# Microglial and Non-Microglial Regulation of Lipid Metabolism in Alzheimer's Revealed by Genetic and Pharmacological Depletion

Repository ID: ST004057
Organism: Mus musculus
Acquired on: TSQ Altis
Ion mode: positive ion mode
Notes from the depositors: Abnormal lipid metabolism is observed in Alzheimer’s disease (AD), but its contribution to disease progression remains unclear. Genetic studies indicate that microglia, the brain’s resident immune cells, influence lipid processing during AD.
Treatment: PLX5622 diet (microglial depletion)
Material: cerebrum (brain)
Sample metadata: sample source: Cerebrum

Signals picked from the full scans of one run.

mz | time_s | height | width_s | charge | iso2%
599.7 | 5 | 2.9e4 | 6 | - | -
557.7 | 8 | 7.4e4 | 10 | - | -
584.0 | 11 | 5.8e4 | 14 | - | -
583.4 | 14 | 1.3e5 | 6 | - | -
346.2 | 15 | 4.5e5 | 3 | - | -
556.6 | 15 | 8.5e4 | 8 | - | -
571.0 | 18 | 8.9e4 | 7 | - | -
502.3 | 18 | 1.3e6 | 4 | - | -
536.3 | 18 | 1.0e6 | 3 | 1 | -
501.3 | 18 | 7.4e5 | 3 | - | -
589.4 | 19 | 3.5e5 | 3 | - | -
524.1 | 19 | 4.3e4 | 7 | - | -
476.6 | 20 | 3.9e4 | 6 | - | -
575.4 | 21 | 1.1e5 | 5 | - | -
571.7 | 21 | 6.6e4 | 8 | - | -
271.1 | 22 | 4.7e5 | 3 | - | -
581.4 | 22 | 1.4e5 | 3 | - | -
438.4 | 22 | 8.1e4 | 4 | - | -
512.3 | 22 | 7.4e4 | 5 | - | -
490.8 | 22 | 3.0e4 | 8 | - | -
333.2 | 22 | 6.7e5 | 5 | - | -
234.1 | 22 | 5.0e5 | 6 | - | -
336.1 | 22 | 2.9e5 | 5 | - | -
300.2 | 22 | 1.7e5 | 3 | - | -
412.2 | 22 | 1.5e5 | 7 | - | -
444.0 | 22 | 3.6e4 | 5 | - | -
451.3 | 23 | 2.4e5 | 5 | - | -
452.3 | 23 | 1.4e5 | 3 | - | -
358.2 | 23 | 1.1e5 | 3 | - | -
498.4 | 23 | 1.1e5 | 3 | - | -
226.1 | 24 | 6.2e5 | 3 | - | -
556.3 | 24 | 1.4e5 | 6 | - | -
529.3 | 24 | 1.1e5 | 4 | - | -
557.2 | 24 | 8.8e4 | 7 | - | -
292.2 | 25 | 1.6e5 | 3 | - | -
453.2 | 25 | 1.6e5 | 4 | 1 | -
586.5 | 25 | 6.8e4 | 10 | - | -
355.2 | 26 | 3.4e5 | 5 | - | -
561.4 | 26 | 2.6e5 | 3 | - | -
344.2 | 26 | 2.3e5 | 3 | - | -
470.1 | 26 | 5.5e4 | 4 | - | -
476.4 | 26 | 3.5e4 | 5 | - | -
389.2 | 26 | 2.4e5 | 3 | - | -
218.2 | 26 | 1.7e5 | 3 | - | -
442.2 | 26 | 1.3e5 | 5 | - | -
319.1 | 27 | 8.3e5 | 3 | - | -
257.1 | 27 | 5.6e5 | 3 | 1 | -
339.2 | 27 | 3.2e5 | 3 | - | -
259.1 | 27 | 2.6e5 | 3 | - | -
578.4 | 27 | 7.9e4 | 3 | - | -
474.3 | 27 | 7.7e4 | 4 | - | -
298.2 | 27 | 7.3e4 | 3 | - | -
462.3 | 27 | 6.2e4 | 4 | - | -
200.2 | 28 | 3.3e5 | 3 | - | -
419.3 | 28 | 3.3e5 | 3 | - | -
201.1 | 28 | 2.2e5 | 3 | - | -
552.3 | 28 | 2.0e5 | 3 | - | -
475.3 | 28 | 1.5e5 | 3 | - | -
530.4 | 28 | 1.2e5 | 3 | - | -
418.2 | 28 | 7.8e4 | 3 | - | -
580.3 | 28 | 7.4e4 | 4 | - | -
585.9 | 28 | 5.1e4 | 3 | - | -
477.3 | 29 | 3.1e5 | 3 | - | -
594.4 | 29 | 5.2e4 | 3 | - | -
